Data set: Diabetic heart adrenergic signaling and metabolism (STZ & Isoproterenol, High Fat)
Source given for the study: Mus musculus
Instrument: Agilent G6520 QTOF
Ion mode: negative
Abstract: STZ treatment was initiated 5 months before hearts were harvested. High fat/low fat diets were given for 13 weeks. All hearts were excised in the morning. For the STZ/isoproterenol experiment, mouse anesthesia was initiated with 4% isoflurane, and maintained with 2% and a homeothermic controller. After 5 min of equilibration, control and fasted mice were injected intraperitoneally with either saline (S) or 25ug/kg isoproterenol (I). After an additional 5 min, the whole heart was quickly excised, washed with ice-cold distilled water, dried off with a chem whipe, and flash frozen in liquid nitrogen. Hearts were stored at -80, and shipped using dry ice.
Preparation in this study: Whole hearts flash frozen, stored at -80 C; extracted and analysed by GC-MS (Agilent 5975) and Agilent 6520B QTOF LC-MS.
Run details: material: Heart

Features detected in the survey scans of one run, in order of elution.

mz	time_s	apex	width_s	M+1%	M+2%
212.915	1155	6.7e2	25	-	-
192.056	1156	7.3e2	35	-	-
517.260	1157	9.5e2	31	-	-
146.018	1157	7.5e2	42	-	-
230.899	1157	6.9e2	10	-	-
406.223	1158	6.4e2	11	-	-
459.285	1159	1.1e3	77	-	-
262.987	1159	1.1e3	6	-	-
617.319	1160	8.7e2	101	-	-
260.905	1160	8.3e2	19	-	-
297.804	1160	6.8e2	8	-	-
348.893	1161	1.2e3	8	-	-
138.975	1161	7.9e2	8	-	-
290.910	1162	1.0e3	6	-	-
88.981	1162	8.1e2	10	-	-
120.027	1162	6.9e2	22	-	-
318.247	1162	6.8e2	18	-	-
176.900	1162	6.7e2	9	-	-
274.038	1163	1.0e3	10	-	-
499.258	1163	6.8e2	7	-	-
197.944	1164	9.9e2	31	-	-
490.263	1164	9.9e2	6	-	-
440.852	1164	6.9e2	30	-	-
347.189	1165	7.7e2	14	-	-
195.895	1166	7.6e2	16	-	-
984.953	1166	6.8e2	55	-	-
278.135	1167	1.0e3	34	-	-
380.884	1167	6.8e2	54	-	-
472.225	1168	8.1e2	11	-	-
188.927	1168	7.8e2	30	-	-
304.150	1168	6.9e2	12	-	-
409.259	1169	7.7e2	30	-	-
532.293	1169	7.5e2	7	-	-
402.976	1169	6.9e2	11	-	-
490.267	1170	1.1e3	18	-	-
475.268	1171	8.1e2	14	-	-
347.072	1171	7.3e2	60	-	-
1009.959	1171	7.1e2	57	-	-
406.233	1171	7.0e2	12	-	-
515.257	1172	9.2e2	17	-	-
211.918	1173	7.6e2	29	-	-
177.027	1173	6.7e2	16	-	-
230.900	1174	9.8e2	10	-	-
448.250	1174	9.6e2	33	-	-
176.970	1174	7.4e2	14	-	-
517.252	1174	7.3e2	11	-	-
146.018	1174	6.7e2	10	-	-
446.224	1174	6.5e2	5	-	-
502.238	1175	7.5e2	10	-	-
195.020	1175	7.4e2	41	-	-
330.901	1176	9.9e2	13	-	-
513.266	1176	8.9e2	67	-	-
404.211	1176	8.0e2	73	-	-
347.189	1176	6.9e2	8	-	-
338.879	1177	9.5e2	26	-	-
260.903	1177	8.1e2	18	-	-
212.912	1177	6.7e2	8	-	-
361.170	1178	6.4e2	26	-	-
515.261	1179	9.6e2	53	-	-
255.218	1179	9.6e2	41	-	-
582.342	1179	6.7e2	8	-	-
278.137	1180	1.0e3	136	-	-
250.964	1180	1.0e3	30	-	-
419.248	1180	9.7e2	14	-	-
197.947	1180	7.0e2	17	-	-
711.909	1180	6.9e2	86	-	-
235.097	1180	6.5e2	45	-	-
249.025	1181	7.9e2	8	-	-
235.910	1181	7.7e2	17	-	-
337.881	1182	1.1e3	57	-	-
318.868	1182	8.5e2	31	-	-
442.845	1182	7.6e2	62	-	-
406.227	1182	6.8e2	26	-	-
196.982	1182	6.6e2	22	-	-
446.234	1182	6.5e2	5	-	-
492.298	1183	6.6e2	5	-	-
333.155	1184	6.5e2	21	-	-
477.239	1185	1.1e3	10	-	-
250.967	1185	1.0e3	11	-	-
505.258	1185	9.0e2	33	-	-
314.887	1185	8.5e2	48	-	-
249.021	1185	8.0e2	8	-	-
517.253	1186	9.2e2	21	-	-
304.155	1186	8.6e2	38	-	-
327.002	1187	1.1e3	68	-	-
275.087	1187	1.1e3	17	-	-
470.233	1187	7.5e2	24	-	-
446.223	1187	6.8e2	9	-	-
532.289	1187	6.8e2	60	-	-
505.247	1188	7.4e2	7	-	-
311.887	1189	1.1e3	49	-	-
330.906	1189	9.5e2	9	-	-
188.929	1190	7.0e2	24	-	-
501.242	1191	1.2e3	37	-	-
173.066	1191	7.3e2	13	-	-
361.171	1191	6.5e2	7	-	-
472.229	1191	6.5e2	11	-	-
275.091	1192	7.9e2	14	-	-
211.064	1193	9.2e2	31	-	-
249.026	1193	7.8e2	18	-	-
260.906	1194	9.6e2	16	-	-
255.221	1194	6.7e2	7	-	-
530.295	1195	9.9e2	65	-	-
517.260	1195	8.2e2	17	-	-
365.215	1196	7.4e2	7	-	-
529.271	1196	6.6e2	10	-	-
504.277	1197	1.2e3	6	-	-
448.253	1197	8.0e2	30	-	-
673.329	1197	7.6e2	53	-	-
365.871	1198	1.2e3	111	-	-
491.243	1198	1.2e3	29	-	-
255.217	1198	7.9e2	38	-	-
197.944	1198	7.2e2	11	-	-
176.968	1199	7.0e2	18	-	-
338.880	1200	9.3e2	12	-	-
333.163	1202	8.1e2	15	-	-
991.910	1202	6.6e2	24	-	-
330.906	1203	1.1e3	12	-	-
465.232	1203	7.7e2	14	-	-
318.244	1203	7.0e2	13	-	-
215.900	1203	6.9e2	51	-	-
477.243	1204	1.2e3	15	-	-
254.946	1204	6.5e2	8	-	-
235.907	1205	9.8e2	56	-	-
314.893	1205	9.0e2	18	-	-
464.253	1205	7.2e2	32	-	-
361.174	1205	6.7e2	17	-	-
345.073	1207	1.0e3	19	-	-
116.919	1207	6.5e2	6	-	-
138.928	1208	1.0e3	21	-	-
339.015	1208	9.7e2	54	-	-
211.918	1208	9.2e2	31	-	-
490.263	1208	9.0e2	22	-	-
313.889	1208	7.7e2	18	-	-
607.353	1208	7.0e2	17	-	-
250.961	1209	8.6e2	9	-	-
195.897	1209	7.3e2	6	-	-
493.227	1209	6.7e2	13	-	-
347.192	1210	7.8e2	41	-	-
177.026	1211	7.4e2	28	-	-
419.249	1212	1.0e3	7	-	-
432.245	1212	9.0e2	45	-	-
515.253	1212	8.5e2	6	-	-
188.927	1212	7.8e2	68	-	-
197.942	1212	7.1e2	17	-	-
505.252	1213	9.7e2	15	-	-
485.239	1213	7.6e2	22	-	-
418.217	1214	7.5e2	28	-	-
465.240	1214	6.5e2	5	-	-
1004.970	1216	6.7e2	127	-	-
276.206	1216	6.4e2	16	-	-
504.274	1217	1.0e3	19	-	-
491.245	1217	1.0e3	15	-	-
330.905	1218	1.1e3	20	-	-
249.024	1218	9.3e2	36	-	-
314.887	1218	8.5e2	12	-	-
517.249	1219	8.4e2	11	-	-
318.866	1219	7.0e2	22	-	-
176.969	1220	8.7e2	5	-	-
208.059	1220	6.7e2	14	-	-
289.045	1221	8.4e2	8	-	-
419.250	1221	8.3e2	6	-	-
253.001	1221	7.0e2	16	-	-
215.900	1221	6.7e2	59	-	-
313.892	1222	1.0e3	7	-	-
283.248	1222	7.8e2	56	-	-
673.322	1222	6.9e2	11	-	-
138.929	1223	1.2e3	38	-	-
211.064	1223	8.6e2	27	-	-
501.243	1224	1.1e3	45	-	-
250.960	1224	6.5e2	6	-	-
490.271	1225	1.1e3	11	-	-
176.905	1225	8.9e2	9	-	-
380.887	1225	8.5e2	6	-	-
448.244	1225	7.5e2	5	-	-
333.163	1226	8.1e2	9	-	-
406.227	1226	6.7e2	20	-	-
346.861	1227	8.6e2	62	80	-
211.915	1227	7.3e2	15	-	-
486.229	1228	7.1e2	5	-	-
693.940	1228	6.6e2	81	-	-
442.845	1229	9.1e2	30	-	-
321.177	1229	7.8e2	63	-	-
318.244	1229	6.7e2	13	-	-
197.890	1229	6.6e2	33	-	-
477.250	1230	1.2e3	21	-	-
476.312	1230	1.2e3	19	-	-
137.926	1230	7.8e2	47	-	-
635.328	1231	1.0e3	99	-	-
275.089	1231	9.7e2	48	-	-
418.214	1231	7.5e2	15	-	-
505.248	1232	9.1e2	11	-	-
513.262	1232	6.9e2	24	-	-
475.272	1233	9.1e2	8	-	-
345.069	1233	7.4e2	13	-	-
432.242	1234	9.4e2	65	-	-
274.037	1234	8.8e2	44	-	-
330.900	1235	1.1e3	7	-	-
230.900	1235	9.4e2	21	-	-
250.967	1235	7.2e2	7	-	-
